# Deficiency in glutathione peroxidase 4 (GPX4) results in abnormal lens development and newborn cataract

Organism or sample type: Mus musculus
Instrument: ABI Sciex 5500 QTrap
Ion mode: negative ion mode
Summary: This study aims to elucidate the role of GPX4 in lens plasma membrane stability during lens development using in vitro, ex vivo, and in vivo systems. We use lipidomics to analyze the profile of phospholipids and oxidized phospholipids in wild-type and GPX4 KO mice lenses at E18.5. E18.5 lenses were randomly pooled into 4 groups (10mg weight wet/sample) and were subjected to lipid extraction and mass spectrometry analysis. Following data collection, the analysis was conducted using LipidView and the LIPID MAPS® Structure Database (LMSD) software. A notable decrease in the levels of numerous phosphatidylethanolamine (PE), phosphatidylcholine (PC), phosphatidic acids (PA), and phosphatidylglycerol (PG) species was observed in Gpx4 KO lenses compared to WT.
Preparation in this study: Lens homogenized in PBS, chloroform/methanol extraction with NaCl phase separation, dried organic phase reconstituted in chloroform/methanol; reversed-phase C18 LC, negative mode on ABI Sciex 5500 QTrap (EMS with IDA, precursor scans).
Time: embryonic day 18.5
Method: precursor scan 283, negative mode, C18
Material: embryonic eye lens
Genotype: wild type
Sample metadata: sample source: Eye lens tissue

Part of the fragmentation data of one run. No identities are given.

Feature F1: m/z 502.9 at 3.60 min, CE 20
S 33-100%: 502.9 | M 8-33%: 315.0 / 319.0 / 331.0 / 332.9 / 356.9 / 358.9 / 376.9 / 379.0 / 383.0 / 398.9 / 402.9 / 413.0 / 418.9 / 422.9 / 442.9 / 462.9 / 482.9

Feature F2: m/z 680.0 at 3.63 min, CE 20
S 33-100%: 456.0 / 536.0 / 619.9 / 639.9 / 679.9 | M 8-33%: 315.9 / 335.0 / 380.9 / 386.9 / 406.9 / 431.0 / 451.9 / 475.9 / 482.0 / 495.9 / 515.9 / 550.0 / 596.0

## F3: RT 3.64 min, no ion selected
S 33-100%: 435.5

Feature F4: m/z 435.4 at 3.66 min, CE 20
S 33-100%: 374.9 / 414.9 / 435.0 | M 8-33%: 271.0 / 307.0 / 311.0 / 320.9 / 321.8 / 327.0 / 330.9 / 335.0 / 347.0 / 355.0 / 395.0 | W 0-8%: 303.8 / 351.0 / 407.0 / 417.0

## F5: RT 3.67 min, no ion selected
S 33-100%: 418.0

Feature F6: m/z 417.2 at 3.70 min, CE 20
S 33-100%: 357.0 / 417.0 | M 8-33%: 273.0 / 293.1 / 309.0 / 313.0 / 328.9 / 337.0 / 349.1 / 352.8 / 376.9 / 396.9 / 398.9 | W 0-8%: 213.0 / 250.9 / 310.9 / 315.0 / 316.9

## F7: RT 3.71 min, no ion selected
S 33-100%: 415.2

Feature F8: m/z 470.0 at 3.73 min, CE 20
S 33-100%: 297.2 / 352.8 / 369.9 / 469.9 | M 8-33%: 298.2 / 302.0 / 304.0 / 306.0 / 312.9 / 318.0 / 326.0 / 341.9 / 346.0 / 365.9 / 409.9 / 429.9 / 449.9 / 470.3

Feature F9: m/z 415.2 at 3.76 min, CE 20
S 33-100%: 394.9 / 414.9 | M 8-33%: 291.0 / 306.9 / 311.0 / 315.0 / 319.0 / 329.0 / 331.0 / 334.9 / 347.0 / 355.0 / 356.9 / 375.0 / 396.9 | W 0-8%: 181.0 / 223.1 / 271.0

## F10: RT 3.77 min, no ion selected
S 33-100%: 426.8 / 532.0

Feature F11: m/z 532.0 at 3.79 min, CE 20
S 33-100%: 255.0 / 491.9 / 531.9 | M 8-33%: 300.2 / 303.9 / 322.0 / 324.3 / 328.0 / 342.0 / 343.0 / 344.9 / 348.0 / 383.8 / 451.9 / 471.9 / 511.9 / 514.0 / 532.1

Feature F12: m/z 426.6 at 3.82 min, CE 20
S 33-100%: 406.9 / 426.9 | M 8-33%: 282.9 / 303.0 / 323.5 / 340.9 / 342.9 / 346.9 / 366.9 / 386.9 | W 0-8%: 210.9 / 237.1 / 298.9 / 300.9 / 305.1 / 354.9 / 407.4 / 408.9

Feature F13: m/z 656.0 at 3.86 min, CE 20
S 33-100%: 318.9 / 339.0 / 344.0 / 407.8 / 423.0 / 576.0 / 595.8 / 615.9 / 655.9 | M 8-33%: 345.4 / 346.9 / 388.0 / 411.9 / 428.0 / 429.4 / 436.9 / 458.9 / 492.0

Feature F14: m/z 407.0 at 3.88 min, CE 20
S 33-100%: 292.9 / 310.9 / 367.0 / 406.9 | M 8-33%: 239.0 / 274.9 / 303.1 / 307.0 / 319.0 / 327.0 / 346.9 / 362.9 / 386.9 / 388.9 | W 0-8%: 303.0 / 311.2 / 343.0 / 370.9

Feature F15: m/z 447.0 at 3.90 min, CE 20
S 33-100%: 303.0 / 323.0 / 347.0 / 386.9 / 406.9 / 426.9 / 446.9 | M 8-33%: 247.0 / 276.9 / 307.0 / 315.0 / 317.0 / 319.0 / 339.0 / 343.0 / 348.8 / 367.0 / 410.8

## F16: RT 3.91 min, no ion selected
S 33-100%: 456.3 / 839.4

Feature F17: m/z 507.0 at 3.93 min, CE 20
S 33-100%: 506.9 | M 8-33%: 299.1 / 303.0 / 305.0 / 319.0 / 323.0 / 340.9 / 342.9 / 350.9 / 359.0 / 363.0 / 383.0 / 386.9 / 402.9 / 426.9 / 446.9 / 466.9 / 486.9

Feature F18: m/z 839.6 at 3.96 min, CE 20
S 33-100%: 363.0 / 371.0 / 373.0 / 418.1 / 431.1 / 437.9 / 447.9 / 480.9 / 547.9 / 595.9 / 615.9 / 636.0 / 654.8 / 674.0 / 675.9 / 734.9 / 819.8 / 839.8

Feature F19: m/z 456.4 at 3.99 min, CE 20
S 33-100%: 309.0 / 313.0 / 333.0 / 352.9 / 372.9 / 376.9 / 396.9 / 416.9 / 436.9 / 438.9 | M 8-33%: 177.0 / 283.0 / 311.0 / 349.0 / 351.0 / 357.0 / 369.0 / 392.9

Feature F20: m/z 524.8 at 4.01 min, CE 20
S 33-100%: 464.9 / 524.9 | M 8-33%: 321.0 / 333.0 / 337.0 / 341.0 / 359.0 / 361.0 / 365.0 / 379.0 / 380.9 / 400.9 / 404.9 / 419.0 / 424.9 / 444.9 / 484.9 / 504.9

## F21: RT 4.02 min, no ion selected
S 33-100%: 416.4 / 466.6 / 524.6 / 532.0 | M 8-33%: 480.8

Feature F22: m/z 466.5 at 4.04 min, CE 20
S 33-100%: 293.2 / 323.0 / 406.9 / 446.9 / 466.9 | M 8-33%: 301.0 / 311.0 / 318.9 / 321.0 / 339.0 / 341.0 / 343.0 / 347.0 / 363.0 / 366.9 / 387.0 / 398.9 / 426.9

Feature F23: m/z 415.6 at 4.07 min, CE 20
S 33-100%: 415.9 | M 8-33%: 125.2 / 203.0 / 269.0 / 286.0 / 301.9 / 309.2 / 309.9 / 312.0 / 316.0 / 320.2 / 336.0 / 355.9 / 368.0 / 375.9 / 395.9 / 397.9 | W 0-8%: 395.4

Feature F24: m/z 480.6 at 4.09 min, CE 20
S 33-100%: 255.2 / 381.0 / 421.0 / 440.9 / 460.9 / 480.9 | M 8-33%: 283.2 / 311.0 / 315.0 / 317.0 / 331.0 / 335.0 / 337.0 / 352.9 / 357.0 / 360.9 / 376.9 / 400.9

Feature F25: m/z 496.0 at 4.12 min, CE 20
S 33-100%: 455.9 / 475.9 / 496.0 | M 8-33%: 193.0 / 199.0 / 219.0 / 312.0 / 315.0 / 332.0 / 352.0 / 356.0 / 372.0 / 375.9 / 392.0 / 395.9 / 415.9 / 436.0 / 478.0

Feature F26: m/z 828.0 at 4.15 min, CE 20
S 33-100%: 339.0 / 467.8 / 473.3 / 495.9 / 508.4 / 513.9 / 554.0 / 563.8 / 581.9 / 605.7 / 621.8 / 643.9 / 663.9 / 727.8 / 747.8 / 767.8 / 827.9 | M 8-33%: 807.8

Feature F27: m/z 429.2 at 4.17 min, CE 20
S 33-100%: 368.9 / 388.9 / 428.9 | M 8-33%: 300.9 / 305.0 / 325.0 / 329.0 / 341.0 / 348.9 / 380.9 / 408.9 | W 0-8%: 245.1 / 299.1 / 303.0 / 309.0 / 321.0 / 323.1 / 345.0

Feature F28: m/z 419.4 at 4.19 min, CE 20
S 33-100%: 172.1 / 200.1 / 358.9 / 378.9 / 398.9 | M 8-33%: 249.0 / 255.1 / 273.1 / 275.0 / 295.0 / 299.0 / 315.0 / 319.0 / 321.0 / 338.9 / 351.0 / 355.0 / 373.1

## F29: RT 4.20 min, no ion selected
S 33-100%: 480.2 / 580.7

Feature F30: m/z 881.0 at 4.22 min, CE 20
S 33-100%: 299.0 / 322.8 / 427.0 / 880.8 | M 8-33%: 331.0 / 336.9 / 357.0 / 365.0 / 457.9 / 494.9 / 520.8 / 524.8 / 620.9 / 649.0 / 671.0 / 736.8 / 756.8 / 760.8

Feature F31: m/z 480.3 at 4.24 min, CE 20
S 33-100%: 255.2 | M 8-33%: 281.2 / 282.2 / 283.3 / 480.2 | W 0-8%: 153.0 / 242.1 / 265.2 / 320.0 / 321.0 / 332.1 / 335.9 / 379.9 / 394.1 / 436.0 / 459.9 / 460.9 / 479.9

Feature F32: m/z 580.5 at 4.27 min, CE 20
S 33-100%: 301.0 / 329.0 / 341.0 / 357.0 / 367.0 / 377.0 / 391.0 / 396.9 / 414.9 / 432.9 / 435.0 / 461.0 / 480.9 / 500.9 / 512.6 / 520.8 / 540.9 / 560.9

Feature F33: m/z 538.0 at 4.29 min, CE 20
S 33-100%: 253.2 | M 8-33%: 478.2 / 537.9 | W 0-8%: 215.2 / 224.1 / 235.2 / 242.1 / 253.8 / 306.1 / 325.9 / 353.9 / 364.9 / 370.0 / 398.1 / 431.9 / 457.9 / 477.9 / 517.9

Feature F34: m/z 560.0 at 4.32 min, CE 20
S 33-100%: 499.9 / 539.9 / 559.9 | M 8-33%: 255.0 / 283.0 / 327.0 / 342.0 / 348.0 / 375.9 / 413.9 / 419.9 / 439.9 / 440.7 / 451.9 / 459.9 / 479.9 / 513.6 / 519.9

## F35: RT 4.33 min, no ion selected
S 33-100%: 489.5 | M 8-33%: 664.9 | W 0-8%: 480.4

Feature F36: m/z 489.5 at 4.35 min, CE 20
S 33-100%: 283.1 | W 0-8%: 283.8 / 316.0 / 355.0 / 385.9 / 409.2 / 489.1

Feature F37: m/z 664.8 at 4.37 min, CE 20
S 33-100%: 584.8 / 604.8 / 664.9 | M 8-33%: 338.9 / 345.0 / 357.1 / 440.9 / 456.9 / 460.9 / 464.8 / 478.9 / 480.9 / 491.2 / 504.9 / 544.9 / 564.9 / 624.8 / 644.9

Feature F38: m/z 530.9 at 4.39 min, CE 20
S 33-100%: 347.0 / 430.9 / 470.9 / 490.9 / 510.9 / 530.9 | M 8-33%: 301.0 / 303.1 / 307.0 / 323.0 / 340.9 / 366.9 / 371.0 / 384.9 / 386.9 / 391.0 / 404.9 / 450.9

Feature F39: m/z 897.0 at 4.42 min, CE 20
S 33-100%: 337.0 / 438.9 / 564.9 / 606.9 / 652.9 / 672.8 / 692.8 / 732.9 / 752.8 / 756.8 / 836.8 / 876.8 / 896.8 | M 8-33%: 456.9 / 584.9 / 632.9 / 796.9 / 856.8

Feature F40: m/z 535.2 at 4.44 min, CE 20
S 33-100%: 411.0 / 534.9 | M 8-33%: 323.1 / 351.0 / 365.1 / 367.0 / 368.9 / 371.0 / 390.9 / 395.0 / 414.9 / 428.9 / 450.8 / 454.8 / 474.9 / 487.0 / 494.9 / 514.9

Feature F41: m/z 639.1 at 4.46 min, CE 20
S 33-100%: 538.9 / 598.9 / 618.9 / 638.9 | M 8-33%: 335.0 / 351.0 / 361.1 / 365.0 / 368.9 / 390.9 / 415.0 / 434.9 / 454.9 / 468.9 / 497.0 / 518.8 / 558.9 / 578.9

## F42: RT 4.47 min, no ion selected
S 33-100%: 489.5

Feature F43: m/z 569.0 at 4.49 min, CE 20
S 33-100%: 365.0 / 508.9 / 528.9 / 568.9 | M 8-33%: 321.0 / 336.9 / 339.0 / 363.0 / 379.0 / 384.9 / 401.0 / 405.0 / 424.9 / 442.9 / 444.9 / 468.9 / 488.9 / 548.9

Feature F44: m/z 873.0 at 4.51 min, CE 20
S 33-100%: 372.9 / 399.0 / 450.9 / 464.9 / 478.9 / 530.9 / 537.0 / 547.0 / 585.4 / 619.1 / 668.8 / 686.9 / 708.9 / 712.9 / 772.8 / 812.8 / 852.8 / 872.8

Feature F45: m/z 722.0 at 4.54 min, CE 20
S 33-100%: 721.9 | M 8-33%: 384.9 / 401.0 / 469.9 / 495.9 / 502.0 / 537.9 / 561.9 / 601.9 / 639.6 / 641.8 / 661.9 / 681.9 / 701.9 | W 0-8%: 367.9 / 383.1 / 400.0 / 486.0

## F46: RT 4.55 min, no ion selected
S 33-100%: 509.2 / 702.5

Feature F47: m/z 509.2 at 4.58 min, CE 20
S 33-100%: 488.9 / 508.9 | M 8-33%: 281.2 / 321.0 / 323.1 / 325.0 / 342.9 / 345.0 / 361.0 / 365.0 / 381.0 / 388.9 / 404.9 / 408.9 / 429.0 / 448.9 / 468.9 / 509.3

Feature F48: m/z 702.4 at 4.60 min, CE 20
S 33-100%: 305.0 / 315.1 / 337.0 / 361.0 / 367.0 / 384.9 / 400.9 / 458.9 / 479.0 / 513.8 / 518.9 / 538.9 / 543.0 / 602.9 / 622.9 / 642.8 / 662.9 / 682.9

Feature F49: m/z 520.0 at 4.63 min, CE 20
S 33-100%: 356.0 / 459.9 / 474.2 / 499.9 / 519.9 | M 8-33%: 281.2 / 307.0 / 316.2 / 334.0 / 336.0 / 347.2 / 349.9 / 379.9 / 395.9 / 419.9 / 436.2 / 439.9 / 520.2

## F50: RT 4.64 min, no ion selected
S 33-100%: 489.2

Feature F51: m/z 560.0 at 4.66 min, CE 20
S 33-100%: 283.0 / 479.9 / 519.9 / 540.0 / 559.9 | M 8-33%: 223.1 / 310.0 / 326.0 / 336.0 / 346.0 / 352.0 / 372.0 / 383.9 / 392.0 / 393.9 / 414.0 / 439.9 / 449.8

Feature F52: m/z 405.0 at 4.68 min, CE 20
S 33-100%: 186.1 / 405.0 | M 8-33%: 172.1 / 241.1 / 261.0 / 280.9 / 299.0 / 301.0 / 305.1 / 317.0 / 325.0 / 345.0 / 359.1 / 365.0 / 384.9 | W 0-8%: 255.0 / 301.1 / 319.0

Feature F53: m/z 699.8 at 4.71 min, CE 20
S 33-100%: 599.9 / 620.0 / 639.8 / 699.9 | M 8-33%: 172.1 / 323.0 / 349.2 / 353.1 / 357.9 / 384.9 / 394.0 / 501.9 / 532.0 / 559.8 / 579.8 / 619.9 / 659.9 / 679.8

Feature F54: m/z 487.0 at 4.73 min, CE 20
S 33-100%: 303.0 / 323.0 / 407.0 / 426.9 / 446.9 / 466.9 / 486.9 | M 8-33%: 316.9 / 341.0 / 342.9 / 359.0 / 360.9 / 380.9 / 383.0 / 386.9 / 390.9 / 409.0 / 487.3

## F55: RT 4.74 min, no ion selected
S 33-100%: 489.2 | M 8-33%: 478.4

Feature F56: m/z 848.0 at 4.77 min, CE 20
S 33-100%: 473.2 / 474.2 / 687.8 | M 8-33%: 312.1 / 327.1 / 372.9 / 446.0 / 457.9 / 468.0 / 519.9 / 560.0 / 571.9 / 580.0 / 599.9 / 619.9 / 621.9 / 727.8 / 847.8

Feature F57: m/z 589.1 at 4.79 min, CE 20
S 33-100%: 588.9 | M 8-33%: 329.0 / 337.0 / 356.9 / 381.0 / 382.9 / 384.9 / 403.0 / 424.9 / 428.9 / 434.9 / 444.9 / 468.9 / 488.9 / 508.9 / 528.9 / 548.9 / 568.9

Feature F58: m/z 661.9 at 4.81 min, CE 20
S 33-100%: 283.1 | M 8-33%: 661.9 | W 0-8%: 307.0 / 312.9 / 324.9 / 400.1 / 422.0 / 457.9 / 474.1 / 475.3 / 489.2 / 514.0 / 515.0 / 517.8 / 533.9 / 562.0 / 616.2 / 641.8

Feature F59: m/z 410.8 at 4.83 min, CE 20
S 33-100%: 410.9 | M 8-33%: 307.1 / 330.9 / 351.0 / 371.0 / 391.0 | W 0-8%: 153.0 / 247.0 / 249.0 / 267.1 / 287.0 / 291.0 / 303.0 / 305.0 / 311.0 / 323.0 / 327.0 / 346.9

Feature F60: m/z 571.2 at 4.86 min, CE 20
S 33-100%: 550.9 / 570.9 | M 8-33%: 343.0 / 349.0 / 367.0 / 385.0 / 386.9 / 402.9 / 404.9 / 406.9 / 427.0 / 438.9 / 446.9 / 450.9 / 470.9 / 490.9 / 510.9 / 530.9
